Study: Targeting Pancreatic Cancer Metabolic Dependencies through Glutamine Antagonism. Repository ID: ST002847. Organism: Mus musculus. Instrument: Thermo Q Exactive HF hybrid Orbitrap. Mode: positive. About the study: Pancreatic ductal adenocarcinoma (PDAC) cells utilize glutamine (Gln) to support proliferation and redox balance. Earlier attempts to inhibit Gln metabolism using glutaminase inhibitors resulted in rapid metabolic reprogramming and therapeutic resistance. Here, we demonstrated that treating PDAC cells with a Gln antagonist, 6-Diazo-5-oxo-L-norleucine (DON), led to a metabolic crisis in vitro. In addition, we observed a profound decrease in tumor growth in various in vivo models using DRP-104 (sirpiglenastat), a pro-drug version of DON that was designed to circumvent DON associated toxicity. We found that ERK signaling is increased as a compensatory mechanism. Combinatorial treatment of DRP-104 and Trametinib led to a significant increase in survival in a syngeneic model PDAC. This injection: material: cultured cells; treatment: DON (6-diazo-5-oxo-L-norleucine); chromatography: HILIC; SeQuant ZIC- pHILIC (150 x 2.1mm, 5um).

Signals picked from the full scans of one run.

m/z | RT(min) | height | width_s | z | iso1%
78.078 | 10.82 | 1.4e5 | 20 | - | -
140.011 | 10.82 | 1.4e5 | 8 | - | -
395.046 | 10.82 | 1.2e5 | 15 | - | -
707.073 | 10.82 | 1.2e5 | 11 | - | -
495.062 | 10.82 | 1.2e5 | 10 | - | -
121.980 | 10.82 | 1.1e5 | 19 | - | -
258.253 | 10.82 | 9.7e4 | 8 | - | -
120.081 | 10.82 | 5.9e4 | 17 | - | -
342.043 | 10.84 | 2.6e5 | 12 | - | -
78.047 | 10.84 | 2.2e5 | 7 | - | -
240.099 | 10.84 | 2.2e5 | 13 | - | -
71.074 | 10.84 | 2.1e5 | 16 | - | -
330.139 | 10.84 | 2.0e5 | 13 | - | -
258.170 | 10.84 | 1.6e5 | 16 | - | -
78.092 | 10.84 | 1.5e5 | 22 | - | -
554.056 | 10.84 | 1.3e5 | 7 | - | -
78.056 | 10.84 | 8.5e4 | 23 | - | -
121.919 | 10.84 | 8.3e4 | 8 | - | -
552.058 | 10.84 | 8.0e4 | 9 | - | -
104.126 | 10.84 | 7.7e4 | 9 | - | -
105.104 | 10.84 | 5.5e4 | 8 | - | -
258.039 | 10.87 | 2.7e5 | 10 | - | -
501.052 | 10.87 | 2.5e5 | 14 | - | -
78.093 | 10.87 | 2.4e5 | 8 | - | -
78.048 | 10.87 | 2.2e5 | 10 | - | -
497.059 | 10.87 | 2.1e5 | 13 | - | -
391.052 | 10.87 | 2.1e5 | 14 | - | -
122.030 | 10.87 | 2.0e5 | 16 | - | -
258.174 | 10.87 | 1.9e5 | 19 | - | -
258.190 | 10.87 | 1.7e5 | 17 | - | -
257.427 | 10.87 | 1.6e5 | 10 | - | -
121.940 | 10.87 | 1.6e5 | 8 | - | -
113.107 | 10.87 | 1.4e5 | 19 | - | -
239.138 | 10.87 | 1.2e5 | 42 | - | -
488.126 | 10.87 | 1.2e5 | 14 | - | -
78.037 | 10.87 | 9.6e4 | 13 | - | -
232.043 | 10.87 | 7.4e4 | 11 | - | -
257.133 | 10.90 | 2.9e5 | 11 | - | -
261.605 | 10.90 | 2.8e5 | 7 | - | -
166.062 | 10.90 | 2.5e5 | 14 | - | -
